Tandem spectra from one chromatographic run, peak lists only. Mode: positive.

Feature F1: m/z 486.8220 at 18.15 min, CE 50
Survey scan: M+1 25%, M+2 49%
51.8826 13
112.6720 16
219.8409 17
228.4169 100
476.3307 14

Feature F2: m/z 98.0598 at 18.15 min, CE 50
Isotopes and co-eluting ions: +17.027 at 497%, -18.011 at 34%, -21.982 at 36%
70.0652 100
98.0600 58

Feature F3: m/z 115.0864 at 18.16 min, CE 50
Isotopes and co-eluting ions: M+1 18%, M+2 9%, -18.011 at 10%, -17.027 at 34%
67.0967 2
70.0650 100
75.9115 3
97.0759 3
115.0867 10

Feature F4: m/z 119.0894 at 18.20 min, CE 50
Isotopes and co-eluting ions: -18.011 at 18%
45.4672 28
67.8767 26
72.0812 31
73.0841 100
84.1642 25
95.8489 26
97.5389 23
100.1416 25

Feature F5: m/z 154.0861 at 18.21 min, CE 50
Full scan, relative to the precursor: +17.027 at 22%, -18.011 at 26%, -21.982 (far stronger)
108.0810 56
154.0861 100

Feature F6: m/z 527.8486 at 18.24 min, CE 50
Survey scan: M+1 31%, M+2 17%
71.7260 54
72.5129 49
115.0014 51
180.7442 50
228.4313 100
341.3885 48

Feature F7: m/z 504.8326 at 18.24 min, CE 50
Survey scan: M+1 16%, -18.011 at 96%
57.6617 6
61.0304 6
61.9579 6
115.3004 7
228.4175 100
267.1082 6

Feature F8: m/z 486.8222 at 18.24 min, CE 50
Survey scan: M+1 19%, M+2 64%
83.6531 32
171.9970 34
228.4182 100

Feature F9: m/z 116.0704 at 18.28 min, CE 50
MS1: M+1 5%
70.0650 100
116.0705 23

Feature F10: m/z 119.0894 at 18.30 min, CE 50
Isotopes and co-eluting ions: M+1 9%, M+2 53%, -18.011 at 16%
52.4922 25
60.6778 24
73.0842 100
74.0598 45
109.0085 29

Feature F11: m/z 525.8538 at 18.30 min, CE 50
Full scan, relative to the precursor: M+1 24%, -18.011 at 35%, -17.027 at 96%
78.9314 91
106.8616 94
117.8449 96
396.1962 92
411.0110 100

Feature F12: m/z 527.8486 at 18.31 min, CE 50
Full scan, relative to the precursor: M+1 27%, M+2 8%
74.5007 15
129.2348 17
228.3983 38
228.4291 100
253.6068 17

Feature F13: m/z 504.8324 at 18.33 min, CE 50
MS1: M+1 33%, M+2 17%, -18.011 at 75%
67.2176 13
87.9656 13
228.4012 99
228.4331 100
299.3737 12
316.2499 13

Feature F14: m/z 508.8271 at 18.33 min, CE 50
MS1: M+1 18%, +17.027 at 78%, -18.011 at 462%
87.3682 16
114.7029 15
135.5793 18
228.4061 100
228.4362 23
246.7361 17
465.7512 16

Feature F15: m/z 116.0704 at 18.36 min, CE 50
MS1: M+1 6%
70.0650 100
116.0705 21

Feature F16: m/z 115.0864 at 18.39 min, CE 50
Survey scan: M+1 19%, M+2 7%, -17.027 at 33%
40.1199 2
49.7232 2
65.5362 2
68.2624 2
70.0650 100
83.5114 3
97.0763 3
99.8238 2
109.3501 2
115.0866 7

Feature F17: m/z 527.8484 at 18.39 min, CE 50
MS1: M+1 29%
67.2845 13
67.8964 16
68.9189 17
85.3416 16
95.6039 16
108.6717 15
228.4099 100
458.4537 16

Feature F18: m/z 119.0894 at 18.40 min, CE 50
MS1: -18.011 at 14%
56.0578 26
56.4312 23
73.0842 100

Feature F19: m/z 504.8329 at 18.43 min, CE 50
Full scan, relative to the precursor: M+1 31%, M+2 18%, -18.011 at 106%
78.3122 20
100.6976 25
124.9638 20
136.0780 25
228.4180 100
400.1935 23
457.6207 22

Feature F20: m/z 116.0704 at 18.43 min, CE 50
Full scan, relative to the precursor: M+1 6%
70.0650 100
116.0705 20

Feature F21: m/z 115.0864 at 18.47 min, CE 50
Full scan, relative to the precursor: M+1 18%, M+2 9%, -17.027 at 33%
70.0650 100
93.9069 3
97.0757 3
115.0870 9

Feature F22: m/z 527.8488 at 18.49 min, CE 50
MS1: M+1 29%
59.0599 80
59.9831 85
130.9863 77
300.2265 100

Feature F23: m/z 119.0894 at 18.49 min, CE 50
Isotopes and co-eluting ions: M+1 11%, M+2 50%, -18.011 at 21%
56.0494 36
73.0842 100
74.0597 30
94.8641 32
115.0314 35

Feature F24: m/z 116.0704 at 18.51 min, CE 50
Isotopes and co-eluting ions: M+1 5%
70.0650 100
116.0705 21

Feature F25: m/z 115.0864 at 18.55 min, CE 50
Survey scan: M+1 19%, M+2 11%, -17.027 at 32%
70.0650 100
97.0761 3
104.8960 2
115.0866 8

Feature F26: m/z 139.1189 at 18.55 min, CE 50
70.0650 59
92.1103 100
94.0649 46
103.0722 46

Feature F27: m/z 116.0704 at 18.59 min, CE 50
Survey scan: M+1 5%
70.0650 100
116.0705 21

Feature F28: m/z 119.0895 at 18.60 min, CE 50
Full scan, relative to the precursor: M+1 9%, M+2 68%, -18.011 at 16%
44.8828 28
73.0839 100

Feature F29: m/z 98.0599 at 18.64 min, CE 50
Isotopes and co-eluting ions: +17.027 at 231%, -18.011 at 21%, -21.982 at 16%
70.0650 100
98.0602 36

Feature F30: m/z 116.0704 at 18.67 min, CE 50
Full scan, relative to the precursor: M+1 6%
70.0650 100
116.0705 24

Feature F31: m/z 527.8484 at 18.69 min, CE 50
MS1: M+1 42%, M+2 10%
57.2915 28
59.4331 27
92.8946 32
121.5925 30
128.1976 28
138.7522 28
144.1184 31
155.6484 30
228.4231 100
329.5660 28
365.9427 31

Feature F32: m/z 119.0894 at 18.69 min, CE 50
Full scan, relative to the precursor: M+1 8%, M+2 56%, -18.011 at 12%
64.0728 28
73.0842 100
73.8823 30
74.0596 35
103.0546 41

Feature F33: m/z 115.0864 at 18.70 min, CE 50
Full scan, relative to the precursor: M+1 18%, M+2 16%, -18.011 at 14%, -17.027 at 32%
70.0650 100
72.4042 2
75.7338 3
115.0867 8

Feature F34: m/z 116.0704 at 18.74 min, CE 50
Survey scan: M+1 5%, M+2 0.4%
70.0650 100
116.0705 23

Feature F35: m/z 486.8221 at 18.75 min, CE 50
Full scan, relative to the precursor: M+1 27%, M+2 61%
55.6455 15
85.0290 13
228.4233 100
388.3290 16
407.8206 15

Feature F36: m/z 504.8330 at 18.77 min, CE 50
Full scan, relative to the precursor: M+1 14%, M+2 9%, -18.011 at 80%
54.3771 26
57.1878 31
76.2425 26
113.6499 31
117.7138 26
228.4139 100

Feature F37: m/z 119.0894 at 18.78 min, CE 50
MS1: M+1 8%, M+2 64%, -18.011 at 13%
56.0576 34
64.2702 25
73.0842 100

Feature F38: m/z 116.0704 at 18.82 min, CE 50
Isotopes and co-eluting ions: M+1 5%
70.0650 100
116.0706 21

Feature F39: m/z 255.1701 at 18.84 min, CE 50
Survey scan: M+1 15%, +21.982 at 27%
51.9258 32
59.0245 35
69.0699 47
70.0651 60
86.0965 100
255.1682 59

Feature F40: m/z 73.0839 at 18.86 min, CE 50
56.0576 72
73.0839 100

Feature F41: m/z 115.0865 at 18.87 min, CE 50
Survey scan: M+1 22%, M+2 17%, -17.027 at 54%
70.0650 100
115.0868 8

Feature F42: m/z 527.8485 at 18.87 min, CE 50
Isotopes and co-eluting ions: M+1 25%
68.3993 18
181.7282 19
201.7819 20
228.4033 100
228.4346 53

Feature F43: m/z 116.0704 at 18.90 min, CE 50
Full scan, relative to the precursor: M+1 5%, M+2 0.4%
70.0650 100
116.0705 21

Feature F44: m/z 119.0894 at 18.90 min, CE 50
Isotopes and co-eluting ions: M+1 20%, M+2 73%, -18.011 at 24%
56.0576 34
73.0841 100
74.0604 23
91.0553 23

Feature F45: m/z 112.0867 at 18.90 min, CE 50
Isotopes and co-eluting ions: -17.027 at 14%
70.0650 24
84.0807 42
95.0605 100
112.0872 77

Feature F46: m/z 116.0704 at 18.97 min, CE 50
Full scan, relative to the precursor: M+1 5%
70.0650 100
116.0705 23

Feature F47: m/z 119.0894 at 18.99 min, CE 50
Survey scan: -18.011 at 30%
63.9044 26
72.0808 32
73.0841 100
95.9455 26
99.1169 28

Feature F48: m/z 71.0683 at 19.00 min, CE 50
54.3714 5
71.0683 100

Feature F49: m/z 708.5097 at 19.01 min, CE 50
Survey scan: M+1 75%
327.0782 51
383.1459 30
439.2031 47
495.2642 100
572.1942 36

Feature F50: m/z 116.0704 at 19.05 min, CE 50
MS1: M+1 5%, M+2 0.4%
70.0650 100
116.0705 23

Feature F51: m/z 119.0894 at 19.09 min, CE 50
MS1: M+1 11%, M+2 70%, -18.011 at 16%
73.0841 100
74.0601 32
95.6387 25
101.6166 25

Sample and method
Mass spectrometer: Thermo Orbitrap Exploris 240
Run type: pooled QC
Run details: material: Bacterial cells
Title: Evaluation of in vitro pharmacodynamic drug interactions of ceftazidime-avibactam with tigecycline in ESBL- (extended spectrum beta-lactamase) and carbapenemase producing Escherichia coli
